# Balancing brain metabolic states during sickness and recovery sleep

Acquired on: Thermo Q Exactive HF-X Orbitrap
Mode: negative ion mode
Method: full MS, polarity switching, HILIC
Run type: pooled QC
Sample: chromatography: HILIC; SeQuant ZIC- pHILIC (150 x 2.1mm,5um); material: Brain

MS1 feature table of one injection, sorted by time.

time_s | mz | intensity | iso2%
770 | 174.9693 | 3.2e5 | -
772 | 101.0607 | 3.7e6 | -
773 | 129.0920 | 2.3e6 | -
773 | 174.9753 | 1.3e6 | -
774 | 138.0196 | 3.7e6 | -
774 | 174.9380 | 7.9e5 | -
776 | 121.0294 | 3.8e6 | -
779 | 288.9012 | 3.8e5 | -
780 | 121.0294 | 4.2e6 | -
780 | 138.0195 | 3.6e6 | -
780 | 112.9372 | 1.2e6 | -
781 | 174.9662 | 3.2e5 | -
782 | 166.9936 | 1.4e6 | -
783 | 73.0294 | 1.9e6 | -
783 | 139.0229 | 3.2e5 | -
784 | 129.0920 | 2.3e6 | -
785 | 317.8739 | 1.3e6 | -
786 | 157.1232 | 4.1e6 | -
786 | 138.0196 | 3.6e6 | -
786 | 84.0090 | 1.8e6 | -
786 | 174.9382 | 1.3e6 | -
788 | 174.9523 | 1.6e6 | -
789 | 129.0920 | 2.4e6 | -
789 | 174.9529 | 1.4e6 | -
790 | 73.0294 | 1.9e6 | -
790 | 174.9483 | 3.5e5 | -
791 | 94.9903 | 4.4e6 | -
791 | 101.0607 | 4.1e6 | -
791 | 234.9358 | 5.9e5 | -
791 | 174.9432 | 3.6e5 | -
791 | 174.9695 | 3.5e5 | -
792 | 115.0763 | 4.4e6 | -
792 | 726.7950 | 2.9e6 | -
792 | 801.8224 | 3.9e5 | -
793 | 174.9749 | 1.3e6 | -
793 | 156.9616 | 4.1e5 | -
794 | 143.1076 | 3.2e6 | -
795 | 129.0920 | 2.2e6 | -
795 | 174.9636 | 4.8e5 | -
799 | 94.9904 | 3.9e6 | -
799 | 128.0352 | 3.8e6 | -
799 | 89.0244 | 1.0e6 | -
799 | 156.9424 | 4.8e5 | -
799 | 174.9730 | 3.0e5 | -
800 | 174.9379 | 1.2e6 | -
800 | 358.9065 | 7.9e5 | -
800 | 902.7587 | 3.7e5 | -
800 | 156.9301 | 3.7e5 | -
800 | 397.8402 | 3.1e5 | -
801 | 156.9426 | 4.7e5 | -
802 | 157.1233 | 3.8e6 | -
802 | 176.9607 | 2.4e6 | -
803 | 93.0345 | 3.9e6 | -
803 | 87.0451 | 3.4e6 | -
803 | 174.9520 | 1.5e6 | -
804 | 143.1076 | 3.1e6 | -
804 | 73.0294 | 1.8e6 | -
804 | 174.9748 | 1.2e6 | -
806 | 156.9617 | 3.8e5 | -
809 | 101.0607 | 4.4e6 | -
809 | 96.9695 | 1.8e6 | -
809 | 156.9307 | 4.1e5 | -
809 | 863.8849 | 3.6e5 | -
810 | 94.9904 | 4.0e6 | -
810 | 129.0920 | 2.4e6 | -
811 | 138.0196 | 3.9e6 | -
811 | 128.0352 | 3.4e6 | -
811 | 174.9381 | 1.3e6 | -
811 | 145.0981 | 6.2e5 | -
811 | 350.9088 | 4.1e5 | -
811 | 174.9436 | 3.5e5 | -
812 | 96.9695 | 1.7e6 | -
813 | 166.9936 | 1.2e6 | -
813 | 156.9483 | 8.9e5 | -
813 | 156.9508 | 3.7e5 | -
815 | 174.9742 | 9.2e5 | -
816 | 143.1076 | 2.9e6 | -
816 | 118.9421 | 1.0e6 | -
817 | 128.0352 | 3.5e6 | -
817 | 84.0090 | 1.8e6 | -
817 | 174.9754 | 1.2e6 | -
817 | 166.9936 | 1.2e6 | -
818 | 101.0607 | 4.1e6 | -
818 | 93.0345 | 3.8e6 | -
818 | 156.9427 | 5.1e5 | -
819 | 176.9607 | 2.3e6 | -
820 | 238.8834 | 5.4e5 | -
821 | 174.9766 | 7.9e5 | -
821 | 512.8325 | 6.6e5 | -
822 | 84.0090 | 1.8e6 | -
824 | 240.8958 | 2.0e6 | -
824 | 414.8556 | 1.3e6 | -
824 | 166.9936 | 1.2e6 | -
824 | 174.9379 | 1.1e6 | -
824 | 132.2698 | 4.1e5 | -
824 | 156.9302 | 3.1e5 | -
825 | 128.0352 | 3.5e6 | -
825 | 238.8860 | 8.9e5 | -
825 | 478.7906 | 8.5e5 | -
826 | 398.8242 | 4.1e6 | -
826 | 115.0399 | 9.0e5 | -
826 | 198.9085 | 8.4e5 | -
826 | 209.8932 | 4.2e5 | -
826 | 239.8957 | 3.9e5 | -
827 | 129.0920 | 2.3e6 | -
827 | 238.9206 | 4.2e5 | -
828 | 157.1232 | 4.0e6 | -
828 | 93.0345 | 3.8e6 | -
828 | 138.0195 | 3.7e6 | -
828 | 174.9747 | 1.0e6 | -
829 | 87.0451 | 3.3e6 | -
829 | 516.8039 | 4.0e5 | -
830 | 494.8220 | 2.1e6 | -
830 | 96.9695 | 1.7e6 | -
830 | 670.7869 | 1.4e6 | -
830 | 79.7154 | 3.3e5 | -
830 | 156.9617 | 3.3e5 | -
830 | 774.8005 | 3.0e5 | -
830 | 178.9151 | 3.0e5 | -
831 | 94.9902 | 3.6e6 | -
831 | 173.1043 | 1.4e6 | -
831 | 174.9752 | 1.2e6 | -
833 | 862.7826 | 3.2e5 | -
834 | 219.1753 | 3.0e6 | -
834 | 183.1125 | 1.5e6 | -
835 | 73.0294 | 2.0e6 | -
835 | 96.9695 | 1.7e6 | -
835 | 174.9521 | 1.3e6 | -
835 | 89.0243 | 1.0e6 | -
835 | 174.9733 | 4.4e5 | -
835 | 174.9431 | 3.7e5 | -
836 | 156.9301 | 3.7e5 | -
837 | 128.0352 | 3.3e6 | -
837 | 173.1044 | 2.4e6 | -
837 | 174.9378 | 1.2e6 | -
837 | 131.0825 | 3.9e5 | -
838 | 78.9590 | 4.5e6 | -
838 | 183.1126 | 1.8e6 | -
838 | 166.9936 | 1.1e6 | -
838 | 156.9428 | 3.7e5 | -
839 | 91.0220 | 4.5e6 | -
839 | 176.9607 | 2.1e6 | -
840 | 96.9695 | 1.8e6 | -
840 | 156.9424 | 4.1e5 | -
840 | 350.9089 | 3.8e5 | -
843 | 115.0763 | 4.2e6 | -
843 | 129.0920 | 2.4e6 | -
844 | 138.0196 | 3.5e6 | -
844 | 214.9366 | 1.3e6 | -
844 | 174.9752 | 1.2e6 | -
844 | 112.0516 | 1.0e6 | -
845 | 93.0345 | 3.8e6 | -
845 | 156.9624 | 3.5e5 | -
846 | 84.0090 | 1.6e6 | -
847 | 174.9383 | 1.1e6 | -
849 | 174.9744 | 1.1e6 | -
850 | 115.0763 | 4.5e6 | -
850 | 101.0607 | 3.9e6 | -
850 | 176.9607 | 2.2e6 | -
850 | 84.0090 | 2.1e6 | -
850 | 96.9695 | 1.7e6 | -
850 | 174.9371 | 1.1e6 | -
850 | 234.9358 | 6.1e5 | -
852 | 138.0196 | 3.4e6 | -
853 | 129.0920 | 2.4e6 | -
853 | 196.9385 | 1.3e6 | -
853 | 174.9759 | 1.1e6 | -
853 | 350.9078 | 4.8e5 | -
853 | 174.9696 | 3.2e5 | -
853 | 889.8045 | 3.0e5 | -
854 | 94.9903 | 3.4e6 | -
854 | 73.0294 | 1.9e6 | -
854 | 166.9936 | 1.5e6 | -
855 | 78.9590 | 4.4e6 | -
855 | 101.0607 | 4.1e6 | -
855 | 156.9301 | 3.7e5 | -
856 | 128.0353 | 3.1e6 | -
856 | 156.9422 | 4.5e5 | -
856 | 350.9088 | 4.2e5 | -
858 | 143.1077 | 2.9e6 | -
858 | 73.0295 | 1.7e6 | -
858 | 84.0091 | 1.6e6 | -
858 | 966.7964 | 3.9e5 | -
858 | 156.9614 | 3.7e5 | -
859 | 94.9903 | 3.4e6 | -
859 | 89.0244 | 1.0e6 | -
861 | 78.9590 | 4.3e6 | -
861 | 174.9759 | 1.2e6 | -
863 | 238.8918 | 4.4e6 | -
863 | 94.9903 | 3.2e6 | -
863 | 128.0353 | 3.1e6 | -
863 | 87.0451 | 3.0e6 | -
864 | 138.0196 | 3.6e6 | -
865 | 174.9747 | 1.1e6 | -
866 | 73.0295 | 1.8e6 | -
866 | 174.9611 | 1.1e6 | -
866 | 158.9252 | 5.4e5 | -
867 | 93.0345 | 3.9e6 | -
867 | 121.0295 | 3.8e6 | -
868 | 143.1077 | 2.8e6 | -
